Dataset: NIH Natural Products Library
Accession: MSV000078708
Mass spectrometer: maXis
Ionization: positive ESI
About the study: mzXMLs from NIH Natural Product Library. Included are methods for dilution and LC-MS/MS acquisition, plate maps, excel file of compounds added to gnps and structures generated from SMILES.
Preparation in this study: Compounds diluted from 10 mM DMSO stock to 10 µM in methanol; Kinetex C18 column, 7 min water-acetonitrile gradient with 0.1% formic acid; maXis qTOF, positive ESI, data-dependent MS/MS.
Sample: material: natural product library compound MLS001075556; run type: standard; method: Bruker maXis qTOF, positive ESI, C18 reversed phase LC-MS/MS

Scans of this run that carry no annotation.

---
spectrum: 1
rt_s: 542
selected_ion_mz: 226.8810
peak_mz: [132.969,145.079,169.073,170.086,183.107,198.107,208.113,209.990,211.132,225.138]
height: [77.78,61.11,86.11,77.78,56.94,66.67,68.09,59.72,58.33,100.00]

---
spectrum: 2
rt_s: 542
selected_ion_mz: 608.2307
peak_mz: [200.943,243.947,335.064,372.171,468.145,565.250,565.280,576.406,605.417,606.414]
height: [56.06,56.06,85.76,58.27,56.06,64.85,70.34,60.43,73.65,100.00]

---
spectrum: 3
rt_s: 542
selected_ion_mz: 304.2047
peak_mz: [157.084,174.133,212.238,213.237,232.293,232.936,262.129,268.301,275.154,290.180]
height: [26.17,20.13,100.00,88.57,3.36,14.10,20.80,26.86,12.76,27.51]

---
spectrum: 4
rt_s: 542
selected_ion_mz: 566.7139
peak_mz: [158.963,197.092,226.952,227.957,366.930,454.984,475.204,563.373,564.379,564.615]
height: [100.00,25.63,98.00,30.66,24.12,26.12,28.15,45.73,36.18,30.66]

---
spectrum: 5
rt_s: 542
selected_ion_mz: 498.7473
peak_mz: [118.056,156.140,158.964,159.968,226.953,247.084,453.343,455.340,495.336,495.858]
height: [25.93,25.93,43.82,31.47,100.00,29.64,28.39,27.15,35.79,27.78]

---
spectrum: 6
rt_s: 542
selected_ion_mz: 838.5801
peak_mz: [121.024,147.975,158.963,226.950,265.945,283.262,362.929,389.190,406.205,628.094]
height: [19.34,18.96,44.60,100.00,18.59,18.59,23.05,19.34,21.56,18.96]

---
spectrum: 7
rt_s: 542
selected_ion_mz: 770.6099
peak_mz: [108.078,158.965,226.950,227.955,255.931,265.958,301.217,362.925,421.255,522.806]
height: [14.04,39.16,100.00,14.04,12.81,31.76,20.20,30.79,15.52,13.31]

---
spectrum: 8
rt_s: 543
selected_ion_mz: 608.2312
peak_mz: [129.986,184.897,189.077,226.945,317.072,329.246,335.066,378.828,581.986,605.427]
height: [58.02,64.18,55.56,100.00,67.88,55.56,76.56,65.45,55.56,60.47]

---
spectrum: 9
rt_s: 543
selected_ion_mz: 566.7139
peak_mz: [158.963,216.922,226.951,284.230,305.112,367.208,521.355,532.833,563.378,564.603]
height: [73.14,18.38,100.00,17.65,19.48,20.96,24.27,20.59,45.58,18.38]

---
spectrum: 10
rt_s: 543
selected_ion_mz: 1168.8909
peak_mz: [226.949,288.113,288.947,378.909,388.872,430.918,498.912,566.883,634.875,1167.258]
height: [100.00,23.62,24.62,22.61,24.12,25.63,23.12,27.64,26.12,67.82]

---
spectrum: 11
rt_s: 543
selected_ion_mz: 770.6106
peak_mz: [156.946,158.966,226.242,226.951,227.965,228.953,294.946,362.918,430.911,541.353]
height: [12.02,31.49,12.98,100.00,22.60,12.50,27.39,27.39,15.87,12.98]

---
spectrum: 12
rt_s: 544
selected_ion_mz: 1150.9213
peak_mz: [105.037,217.183,223.059,226.950,310.998,371.120,430.905,433.094,447.897,498.905]
height: [72.72,64.92,61.00,100.00,64.92,67.50,90.89,63.62,62.31,75.30]

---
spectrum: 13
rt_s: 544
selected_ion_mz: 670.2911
peak_mz: [158.964,189.995,220.929,226.954,283.262,311.237,311.295,312.302,559.191,559.386]
height: [68.66,58.78,28.02,59.33,100.00,28.57,49.45,67.02,28.57,31.86]

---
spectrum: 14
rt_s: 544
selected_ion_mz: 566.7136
peak_mz: [128.017,158.912,158.962,172.117,178.845,222.845,226.952,404.962,538.305,563.368]
height: [16.78,17.14,69.63,17.86,16.78,20.00,100.00,21.42,17.50,33.57]

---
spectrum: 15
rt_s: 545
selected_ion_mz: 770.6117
peak_mz: [134.984,158.964,159.968,226.951,362.927,427.212,430.921,430.972,456.238,736.494]
height: [8.84,44.04,13.94,100.00,21.42,9.01,13.44,8.67,8.33,9.52]

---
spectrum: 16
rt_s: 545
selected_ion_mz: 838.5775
peak_mz: [158.966,200.947,226.951,227.954,334.092,362.931,406.951,420.892,430.918,702.882]
height: [54.49,9.96,100.00,16.02,9.57,47.07,10.35,10.94,21.48,13.09]

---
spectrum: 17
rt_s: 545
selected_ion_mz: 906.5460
peak_mz: [158.964,226.952,226.985,294.944,362.926,430.915,431.922,498.913,524.870,566.861]
height: [31.23,100.00,10.78,11.15,44.60,25.83,13.20,10.97,10.60,11.15]

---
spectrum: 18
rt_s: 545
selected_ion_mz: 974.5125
peak_mz: [140.162,158.965,160.026,226.951,227.961,242.941,362.926,363.943,430.909,971.679]
height: [9.33,14.66,10.67,100.00,9.52,11.62,42.85,15.05,36.18,10.47]

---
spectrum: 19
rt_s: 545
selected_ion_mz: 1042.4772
peak_mz: [226.951,265.962,362.850,362.926,430.911,498.902,566.879,634.881,839.843,974.795]
height: [100.00,16.91,16.61,45.19,51.32,20.41,27.98,32.93,15.16,17.49]

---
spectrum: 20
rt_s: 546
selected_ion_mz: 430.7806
peak_mz: [158.965,226.951,309.379,311.292,312.295,315.182,357.239,380.201,413.263,428.398]
height: [62.74,41.63,27.32,100.00,29.81,31.67,19.87,27.95,26.10,21.74]

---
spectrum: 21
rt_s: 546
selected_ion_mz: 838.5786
peak_mz: [158.963,175.167,226.951,227.953,294.941,362.928,363.936,430.881,430.914,784.170]
height: [21.37,8.22,100.00,11.66,9.27,42.46,9.27,9.72,37.67,9.27]

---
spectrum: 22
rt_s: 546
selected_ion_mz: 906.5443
peak_mz: [158.963,226.952,294.940,309.925,360.326,362.924,430.915,446.875,449.200,566.857]
height: [22.67,100.00,9.92,9.72,10.12,40.28,30.15,9.31,9.31,12.76]

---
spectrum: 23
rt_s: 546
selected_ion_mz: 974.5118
peak_mz: [148.919,158.965,226.953,362.926,363.923,430.914,432.933,498.898,634.892,838.852]
height: [9.53,16.48,100.00,36.35,11.79,28.44,7.59,15.67,8.24,12.28]

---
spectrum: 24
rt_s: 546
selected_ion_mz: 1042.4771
peak_mz: [158.964,184.897,226.950,294.935,362.928,430.910,431.915,498.904,566.893,608.930]
height: [20.90,12.15,100.00,13.85,32.20,47.12,13.85,21.11,16.42,11.09]

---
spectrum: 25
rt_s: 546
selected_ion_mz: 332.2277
peak_mz: [119.086,132.077,158.968,240.273,241.269,242.262,259.327,280.085,315.182,330.309]
height: [44.95,25.95,19.62,100.00,13.93,24.05,34.18,20.25,22.79,24.68]

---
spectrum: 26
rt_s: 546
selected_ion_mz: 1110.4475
peak_mz: [226.951,239.097,242.932,294.941,362.929,430.919,498.901,566.899,634.861,906.801]
height: [100.00,22.12,26.17,22.42,37.06,60.45,33.03,19.93,32.08,20.87]

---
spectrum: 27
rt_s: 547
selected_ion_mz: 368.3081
peak_mz: [177.071,212.019,245.726,282.281,283.265,330.740,332.070,340.192,340.247,353.184]
height: [85.42,100.00,87.50,85.42,50.00,95.83,70.83,50.00,85.42,79.17]

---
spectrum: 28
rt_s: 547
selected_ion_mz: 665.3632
peak_mz: [158.964,181.168,226.951,255.114,283.259,311.294,430.906,513.529,561.265,663.445]
height: [83.35,50.00,83.35,48.14,100.00,64.79,46.29,53.71,50.00,56.49]

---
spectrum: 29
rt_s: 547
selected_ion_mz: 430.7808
peak_mz: [102.088,142.820,158.963,184.889,226.950,226.972,311.023,311.294,312.297,408.908]
height: [40.38,37.50,90.38,36.55,79.79,37.50,38.45,61.52,100.00,40.38]

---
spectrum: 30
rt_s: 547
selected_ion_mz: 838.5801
peak_mz: [133.985,158.964,177.092,199.030,226.952,228.967,294.936,295.986,362.930,430.913]
height: [10.46,41.31,9.11,9.78,100.00,10.28,14.33,9.11,44.68,25.46]

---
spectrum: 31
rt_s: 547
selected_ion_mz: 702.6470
peak_mz: [158.965,178.877,226.952,227.953,229.049,230.927,264.128,297.134,362.929,565.130]
height: [96.14,8.64,100.00,11.46,9.52,11.11,8.29,9.70,13.05,14.64]

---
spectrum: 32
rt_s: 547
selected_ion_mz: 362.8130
peak_mz: [119.083,158.964,159.965,185.049,186.120,226.956,227.966,268.297,334.154,360.333]
height: [71.77,36.47,47.05,44.68,52.92,100.00,49.38,48.22,45.88,38.81]

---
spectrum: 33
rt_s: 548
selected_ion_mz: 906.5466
peak_mz: [158.966,226.953,294.935,329.228,362.925,430.911,504.882,566.896,685.910,702.865]
height: [27.54,100.00,15.62,10.55,43.95,26.37,10.35,12.11,10.94,15.23]

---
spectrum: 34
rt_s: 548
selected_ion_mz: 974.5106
peak_mz: [158.963,226.951,227.960,294.938,362.923,430.914,498.895,500.897,702.851,703.879]
height: [31.35,100.00,14.98,30.18,27.66,40.33,27.42,13.13,12.67,14.75]

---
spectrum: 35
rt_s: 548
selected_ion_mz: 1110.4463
peak_mz: [158.968,174.936,226.951,294.938,297.738,362.925,430.916,458.493,498.892,566.886]
height: [25.90,13.81,100.00,24.51,13.81,29.30,89.31,15.77,39.99,21.97]

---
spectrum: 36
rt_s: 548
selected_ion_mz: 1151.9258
peak_mz: [180.079,226.889,226.952,243.944,294.929,336.934,356.080,407.851,430.916,498.904]
height: [72.86,74.30,77.14,75.70,75.70,100.00,75.70,72.86,81.42,94.27]

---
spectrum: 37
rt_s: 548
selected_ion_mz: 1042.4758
peak_mz: [135.118,158.961,169.091,226.952,294.937,346.286,362.925,430.912,498.902,499.944]
height: [9.22,15.36,9.05,100.00,11.77,9.22,24.91,16.89,11.26,10.92]

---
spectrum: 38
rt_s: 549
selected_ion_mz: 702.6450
peak_mz: [134.015,158.964,159.969,226.950,294.943,298.915,392.837,430.926,565.125,669.957]
height: [8.91,85.11,8.60,100.00,14.28,13.06,9.68,10.14,9.37,10.60]

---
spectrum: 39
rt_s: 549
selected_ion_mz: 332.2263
peak_mz: [155.963,196.114,211.211,213.153,240.268,245.104,289.167,299.161,299.864,300.878]
height: [51.42,30.83,39.26,42.07,100.00,39.26,42.07,39.26,14.01,16.82]

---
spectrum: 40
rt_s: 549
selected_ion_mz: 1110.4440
peak_mz: [158.965,226.953,226.981,357.072,362.922,430.912,461.865,498.893,566.891,770.851]
height: [50.63,100.00,21.63,23.27,47.34,51.42,20.00,39.99,28.98,20.81]

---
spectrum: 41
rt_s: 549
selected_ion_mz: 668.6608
peak_mz: [158.964,226.950,284.273,311.293,312.296,327.136,362.923,371.165,648.644,665.568]
height: [61.52,100.00,33.13,39.65,30.76,42.60,52.05,28.39,34.33,40.23]

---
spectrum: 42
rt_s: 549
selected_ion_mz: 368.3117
peak_mz: [137.981,201.805,231.165,268.271,282.290,288.152,311.173,324.318,325.335,337.176]
height: [26.31,61.39,54.39,52.61,100.00,82.45,75.44,64.89,64.89,70.17]

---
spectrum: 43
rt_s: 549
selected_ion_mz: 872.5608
peak_mz: [158.965,174.932,226.950,310.001,362.936,536.915,537.378,566.878,635.868,702.854]
height: [60.89,27.71,100.00,27.17,29.88,28.81,33.69,30.98,23.91,25.00]

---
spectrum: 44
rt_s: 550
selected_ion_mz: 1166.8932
peak_mz: [226.951,242.918,284.948,291.286,362.930,430.879,479.167,489.817,498.898,987.826]
height: [100.00,58.25,51.90,56.98,60.74,62.01,59.47,56.98,60.74,58.25]

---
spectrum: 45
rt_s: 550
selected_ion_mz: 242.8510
peak_mz: [95.088,137.068,139.112,187.139,211.121,213.136,216.080,225.096,230.095]
height: [100.00,7.81,79.69,31.25,54.69,59.38,68.75,42.19,64.06]

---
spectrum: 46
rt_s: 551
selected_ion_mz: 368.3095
peak_mz: [214.151,233.039,254.785,282.290,310.124,314.199,324.334]
height: [59.27,100.00,46.31,83.35,55.60,85.23,100.00]

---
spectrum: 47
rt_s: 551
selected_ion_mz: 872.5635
peak_mz: [126.949,148.130,158.960,226.949,260.904,313.170,352.898,537.373,537.407,870.593]
height: [41.21,42.75,59.52,100.00,38.94,39.70,37.40,66.41,38.16,38.16]

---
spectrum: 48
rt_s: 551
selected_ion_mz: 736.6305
peak_mz: [158.965,215.172,216.921,226.950,265.970,430.908,437.394,447.117,457.823,734.552]
height: [45.00,45.00,54.00,100.00,54.98,70.02,40.99,39.99,40.99,73.00]

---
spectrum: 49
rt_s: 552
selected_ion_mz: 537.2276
peak_mz: [158.957,226.945,248.252,253.269,254.995,281.044,288.832,369.224,513.292,513.616]
height: [73.02,57.15,52.38,77.79,60.30,73.02,65.06,73.02,100.00,74.59]

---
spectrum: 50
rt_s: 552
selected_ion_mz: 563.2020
peak_mz: [144.076,158.969,226.950,265.996,281.301,377.232,533.825,542.611,543.066,561.390]
height: [58.73,75.26,100.00,51.54,66.99,56.67,45.35,52.57,46.38,90.71]

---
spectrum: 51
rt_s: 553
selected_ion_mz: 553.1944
peak_mz: [135.005,191.113,195.059,234.076,296.331,540.171,550.622,551.350,551.403,551.629]
height: [49.46,61.04,63.13,56.84,86.33,58.94,100.00,96.83,83.15,70.51]

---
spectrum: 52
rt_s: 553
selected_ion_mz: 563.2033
peak_mz: [146.090,158.959,191.030,226.951,228.134,493.312,508.097,542.628,543.625,561.393]
height: [47.61,36.18,40.94,63.82,40.94,38.09,50.49,44.75,59.03,100.00]

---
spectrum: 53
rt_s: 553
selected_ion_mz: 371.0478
peak_mz: [107.074,203.854,208.946,280.994,282.280,324.323,325.331,326.341,368.424,369.415]
height: [40.92,31.05,24.24,31.81,25.00,24.24,25.00,34.84,100.00,34.08]

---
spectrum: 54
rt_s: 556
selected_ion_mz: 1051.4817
peak_mz: [106.949,158.963,226.954,447.896,457.146,512.841,537.288,537.388,827.852,881.799]
height: [16.81,20.69,16.38,15.94,21.56,16.81,17.24,100.00,15.52,15.52]

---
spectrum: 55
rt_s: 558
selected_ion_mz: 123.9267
peak_mz: [106.066,107.072,108.074]
height: [47.00,100.00,52.98]

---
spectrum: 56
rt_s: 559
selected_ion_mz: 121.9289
peak_mz: [106.066,107.072,109.131]
height: [100.00,49.29,28.88]

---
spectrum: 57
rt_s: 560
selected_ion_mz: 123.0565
peak_mz: [106.064,107.068]
height: [100.00,41.24]

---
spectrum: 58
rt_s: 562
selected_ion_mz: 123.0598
peak_mz: [106.064,107.072,121.092]
height: [100.00,38.33,32.50]

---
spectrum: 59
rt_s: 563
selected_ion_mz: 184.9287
peak_mz: [98.961,100.957,113.960,114.956,116.970,117.961,118.968,126.973,144.083,167.070]
height: [32.03,32.03,40.53,50.34,100.00,33.33,30.71,35.94,33.33,34.64]

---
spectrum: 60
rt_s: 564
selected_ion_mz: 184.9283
peak_mz: [100.956,101.953,113.966,114.958,116.971,117.993,126.967,128.046,152.967,169.076]
height: [29.22,31.18,31.81,33.11,94.82,40.26,100.00,32.47,36.35,32.47]

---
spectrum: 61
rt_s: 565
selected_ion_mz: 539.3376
peak_mz: [101.953,214.918,290.977,308.783,363.862,395.478,442.478,475.198,511.719,536.785]
height: [47.88,77.64,59.57,53.17,50.00,100.00,48.93,67.04,58.50,50.00]

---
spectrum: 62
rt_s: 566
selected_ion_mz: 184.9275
peak_mz: [97.971,100.931,109.962,110.941,114.956,116.951,116.973,120.951,126.969,160.950]
height: [35.13,31.08,35.13,33.11,33.79,35.82,83.79,29.74,100.00,32.42]

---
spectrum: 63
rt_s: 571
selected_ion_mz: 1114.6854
peak_mz: [192.019,194.035,196.034,197.035,220.929,468.269,512.102,681.963,868.528,971.363]
height: [11.44,100.00,26.00,22.88,10.31,12.56,10.99,10.54,13.23,10.54]

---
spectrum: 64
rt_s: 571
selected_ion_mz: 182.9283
peak_mz: [97.969,98.939,98.961,100.933,116.966,117.945,117.976,127.897,159.947,178.914]
height: [100.00,40.41,39.40,37.38,44.43,43.43,26.27,54.54,50.49,38.38]

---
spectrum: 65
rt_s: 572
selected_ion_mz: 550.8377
peak_mz: [115.959,117.958,222.123,339.229,359.811,389.751,390.808,393.808,415.323,456.504]
height: [100.00,73.73,66.65,50.49,68.70,64.65,64.65,49.49,50.49,50.49]

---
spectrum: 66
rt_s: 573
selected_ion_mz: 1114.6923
peak_mz: [127.958,145.060,175.190,178.020,194.033,195.033,196.032,197.034,658.709,948.830]
height: [7.71,8.17,9.08,6.96,100.00,19.07,27.39,11.19,7.11,7.87]

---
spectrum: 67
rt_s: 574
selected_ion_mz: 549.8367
peak_mz: [115.961,119.958,133.967,225.879,288.926,359.770,441.738,457.794,465.109,523.984]
height: [100.00,34.79,34.79,34.79,34.06,34.79,35.50,34.79,44.92,34.06]

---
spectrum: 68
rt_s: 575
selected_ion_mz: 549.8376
peak_mz: [115.960,246.927,247.926,252.143,269.941,296.044,376.811,424.902,442.806,459.268]
height: [100.00,27.12,35.03,29.93,32.20,28.25,27.12,32.20,27.69,32.76]

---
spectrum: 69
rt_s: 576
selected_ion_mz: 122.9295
peak_mz: [106.064,107.073]
height: [26.83,100.00]

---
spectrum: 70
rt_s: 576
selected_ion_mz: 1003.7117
peak_mz: [159.962,564.961,567.300,673.038,728.812,811.624,922.009,943.979,944.972,947.004]
height: [31.32,51.51,23.23,31.32,45.46,26.27,39.40,100.00,39.40,22.22]

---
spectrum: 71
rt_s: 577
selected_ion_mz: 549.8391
peak_mz: [113.965,115.959,133.993,299.929,358.386,396.939,424.845,453.944,477.744,485.015]
height: [49.39,100.00,31.93,31.32,34.94,30.13,31.32,33.13,30.71,35.55]

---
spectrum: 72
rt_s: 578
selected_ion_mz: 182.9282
peak_mz: [96.968,97.968,99.970,100.929,105.947,111.969,128.937,130.963,169.075,170.081]
height: [43.43,100.00,40.99,27.05,36.06,26.22,42.63,28.69,27.88,27.05]

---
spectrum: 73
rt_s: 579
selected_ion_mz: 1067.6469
peak_mz: [122.963,131.947,164.984,166.012,174.975,175.027,175.984,467.374,669.181,868.617]
height: [38.18,42.72,69.09,40.92,100.00,37.28,39.99,39.99,48.19,38.18]

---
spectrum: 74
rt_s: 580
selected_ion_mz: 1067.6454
peak_mz: [122.965,148.974,150.996,164.982,174.981,282.769,288.159,642.571,771.175,869.538]
height: [26.76,40.14,28.17,100.00,35.21,29.57,28.17,28.17,29.57,37.33]

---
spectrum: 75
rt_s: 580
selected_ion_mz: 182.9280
peak_mz: [97.969,98.969,99.970,100.931,101.950,105.033,113.981,118.945,130.963,141.956]
height: [100.00,19.52,24.76,44.75,42.85,21.90,21.42,20.95,25.24,23.80]

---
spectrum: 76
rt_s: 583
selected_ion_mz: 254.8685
peak_mz: [132.908,146.073,166.957,168.930,174.987,178.924,183.910,199.915,215.893,234.939]
height: [51.51,40.41,45.46,45.46,50.49,38.38,100.00,44.43,41.41,45.46]

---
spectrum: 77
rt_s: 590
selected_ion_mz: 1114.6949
peak_mz: [106.920,194.036,195.037,196.032,204.039,211.990,433.474,530.726,539.270,647.448]
height: [19.85,100.00,23.67,76.32,15.27,19.85,21.37,14.88,14.88,15.27]

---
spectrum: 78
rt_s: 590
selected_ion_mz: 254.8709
peak_mz: [100.941,101.947,115.963,184.918,185.029,198.925,201.921,203.936,213.927,234.946]
height: [47.61,46.66,48.56,47.61,49.51,44.75,47.61,55.22,100.00,45.70]

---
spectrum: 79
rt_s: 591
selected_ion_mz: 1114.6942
peak_mz: [157.046,176.026,194.036,195.036,195.198,196.032,197.035,198.118,556.778,1112.104]
height: [16.99,15.83,100.00,13.90,17.76,86.47,15.06,16.60,14.67,18.15]

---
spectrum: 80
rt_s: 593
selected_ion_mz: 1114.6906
peak_mz: [139.961,178.023,192.016,194.034,195.031,196.032,211.995,299.065,424.319,928.876]
height: [11.51,12.98,10.03,100.00,13.57,30.40,10.91,10.03,15.64,10.33]

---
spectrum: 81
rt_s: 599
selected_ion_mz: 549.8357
peak_mz: [115.957,117.958,131.846,143.122,202.957,345.886,400.376,404.480,429.951,442.994]
height: [52.29,58.45,67.68,79.98,75.39,58.45,60.01,100.00,53.86,63.09]

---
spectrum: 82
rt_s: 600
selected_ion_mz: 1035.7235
peak_mz: [133.987,658.739,705.066,760.643,858.935,870.564,905.909,922.004,943.982,945.009]
height: [28.34,17.50,23.33,22.50,28.34,16.66,24.17,29.17,100.00,27.49]
